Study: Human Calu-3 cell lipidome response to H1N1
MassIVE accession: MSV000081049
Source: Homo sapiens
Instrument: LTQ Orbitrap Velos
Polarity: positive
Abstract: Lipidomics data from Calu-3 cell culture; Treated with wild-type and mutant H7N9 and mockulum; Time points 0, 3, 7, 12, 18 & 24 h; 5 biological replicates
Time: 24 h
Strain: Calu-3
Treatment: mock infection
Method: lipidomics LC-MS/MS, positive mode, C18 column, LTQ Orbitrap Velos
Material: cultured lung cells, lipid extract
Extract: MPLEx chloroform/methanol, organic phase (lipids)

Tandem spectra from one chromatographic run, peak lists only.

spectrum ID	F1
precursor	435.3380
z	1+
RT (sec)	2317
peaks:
98.9842:100
210.9498:18
212.9465:8
149.0230:7
150.0264:5
208.9523:5

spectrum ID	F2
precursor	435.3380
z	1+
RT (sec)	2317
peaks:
322.8800:100
324.9180:37
320.9025:35
291.1347:21
276.1715:17
277.1468:17
141.1021:14
417.3594:13
290.2296:13
210.9158:10

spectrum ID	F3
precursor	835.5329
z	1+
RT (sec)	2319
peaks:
817.6151:100
748.5746:58
479.2683:57
776.6176:47
497.2458:33
475.2957:26
737.7388:22
575.6086:17
184.1564:15
398.9382:13

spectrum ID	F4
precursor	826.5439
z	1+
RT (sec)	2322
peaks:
767.5038:100
808.5964:80
606.5546:66
184.0935:46
643.5221:19
641.6403:18
490.4471:17
589.4962:16
508.4811:16
620.6088:15

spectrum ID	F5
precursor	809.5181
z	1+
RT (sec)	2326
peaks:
809.5212:100
750.5520:48
791.6454:31
626.5423:30
749.8842:19
724.5177:15
748.3655:8
711.5787:8
763.5109:8
792.6056:5

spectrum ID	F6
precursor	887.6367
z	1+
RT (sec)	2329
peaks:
887.6428:100
455.3960:55
286.9593:38
869.6152:35
831.4661:18
627.6990:15
827.6592:14
829.4924:13
626.6614:12
856.4078:10

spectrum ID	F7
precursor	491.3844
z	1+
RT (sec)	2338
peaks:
473.4493:100
446.3966:38
474.1690:37
392.3829:29
369.7667:27
482.7338:26
419.2966:23
475.2367:22
433.4160:20
403.2231:17

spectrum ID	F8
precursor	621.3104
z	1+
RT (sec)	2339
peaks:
565.2360:100
509.2083:59
433.1468:58
335.1859:26
271.2319:13
241.1362:10
453.0602:10
215.0143:9
377.1315:8
279.1597:6

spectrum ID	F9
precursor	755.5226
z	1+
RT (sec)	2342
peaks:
737.5304:100
337.2636:62
681.5560:51
663.4709:35
339.3096:27
601.5970:13
736.5946:6
725.8088:6
555.4762:6
183.9068:6

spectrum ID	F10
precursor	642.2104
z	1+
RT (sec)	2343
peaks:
361.2987:100
632.7961:31
359.2514:27
623.7277:25
583.5760:22
311.2960:21
607.5293:21
581.3348:18
615.1359:18
501.1988:17

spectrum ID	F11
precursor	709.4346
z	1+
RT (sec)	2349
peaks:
184.0730:100
526.4584:15
185.0766:14
262.2514:8
146.9815:7
186.0773:5
611.4105:4

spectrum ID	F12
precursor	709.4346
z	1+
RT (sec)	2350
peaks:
709.4304:100
482.3777:52
529.5468:33
563.5091:30
649.6671:26
611.4731:24
691.5925:24
184.1037:19
650.7456:19
506.3710:15

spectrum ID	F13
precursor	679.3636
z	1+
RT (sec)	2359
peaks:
184.0731:100
185.0773:21
186.0772:14
275.9643:5
133.0851:5
554.6463:4
470.8184:4
357.3468:4
287.8978:4
248.0224:4

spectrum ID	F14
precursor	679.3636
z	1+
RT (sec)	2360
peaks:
367.1155:100
662.2599:97
661.4392:72
309.2874:39
623.4703:38
663.4731:36
600.2462:23
269.0416:23
653.1438:22
451.5512:8

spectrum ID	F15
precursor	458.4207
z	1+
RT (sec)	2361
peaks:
458.4258:100
325.2686:59
174.0948:29
440.4453:8
326.3024:6
441.3494:5
156.0773:4

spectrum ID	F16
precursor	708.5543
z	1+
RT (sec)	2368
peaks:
482.3357:100
183.9328:34
528.6796:18
691.6655:18
264.2211:17
653.3497:16
563.8661:11
551.1483:8
310.1824:8
647.4515:8

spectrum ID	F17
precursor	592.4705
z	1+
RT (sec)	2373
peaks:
574.4637:100
184.1190:70
575.6002:68
533.4252:50
584.2166:27
532.5001:16
530.4309:11
460.5048:11
573.8394:11
515.5013:10

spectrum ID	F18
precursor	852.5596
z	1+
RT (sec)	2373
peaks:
634.4246:100
793.7307:70
834.5697:65
416.2091:44
826.2012:40
620.5923:30
754.5786:27
252.2568:21
708.8209:21
184.1489:20

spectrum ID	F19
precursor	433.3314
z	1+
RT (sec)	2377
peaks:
275.0768:100
289.0930:83
141.0897:41
127.0704:33
148.9835:12
307.1391:12
293.1345:11
320.9455:10
99.0869:7
322.9080:6

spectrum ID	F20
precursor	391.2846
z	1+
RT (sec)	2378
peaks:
279.2033:100
373.3748:46
149.0505:37
113.1498:21
349.2542:12
374.2483:11
347.9155:9
331.8401:8
167.0067:7
233.1851:6

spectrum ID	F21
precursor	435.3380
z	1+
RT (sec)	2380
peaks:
322.8650:100
324.8900:33
320.8890:30
417.3495:15
291.1578:10
277.1202:9
323.9435:7
210.8654:7
290.1755:7
276.0469:6

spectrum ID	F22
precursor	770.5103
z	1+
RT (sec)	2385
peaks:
770.5096:100
552.3427:25
184.0730:22
334.1758:10

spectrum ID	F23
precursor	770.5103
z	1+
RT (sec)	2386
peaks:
552.4185:100
184.0261:65
727.7723:46
334.1977:31
572.5203:23
184.9931:19
712.7914:19
660.6873:18
559.9447:16
753.5458:16

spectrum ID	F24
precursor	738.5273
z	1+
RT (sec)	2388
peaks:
476.3904:100
475.2661:87
602.5259:54
601.5548:51
720.6793:36
640.9402:35
301.3038:34
584.5268:30
339.1794:29
680.5984:28

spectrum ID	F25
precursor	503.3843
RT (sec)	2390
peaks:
281.0578:100
494.0352:47
485.3225:45
423.1410:45
377.1622:44
349.2760:29
341.1118:27
429.3905:24
351.1653:23
488.3816:22

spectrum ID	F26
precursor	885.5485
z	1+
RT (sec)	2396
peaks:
184.0730:100
625.5171:25
369.2754:12
285.0232:9
185.0766:9
283.0170:8
313.2734:6
339.2902:6
159.1084:5
286.0243:5

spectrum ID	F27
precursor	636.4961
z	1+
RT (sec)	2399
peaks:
581.2988:100
184.0394:22
525.2784:6
353.3805:5

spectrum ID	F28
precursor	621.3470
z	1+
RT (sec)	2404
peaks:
415.1783:100
565.2841:32
239.0189:16
225.0038:15
337.1745:13
229.0499:8
509.1986:6
281.0686:5
351.1982:4
161.0424:3

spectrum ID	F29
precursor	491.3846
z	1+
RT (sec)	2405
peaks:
473.4458:100
446.4413:88
474.2937:87
431.3965:62
447.4005:34
445.3492:29
290.1715:28
424.4517:20
307.2632:18
489.3177:18

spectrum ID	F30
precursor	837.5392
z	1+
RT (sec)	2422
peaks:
819.6882:100
793.4971:83
683.7068:49
455.2341:45
778.8102:40
750.7390:38
807.1915:36
735.6622:32
286.9384:26
781.3429:25
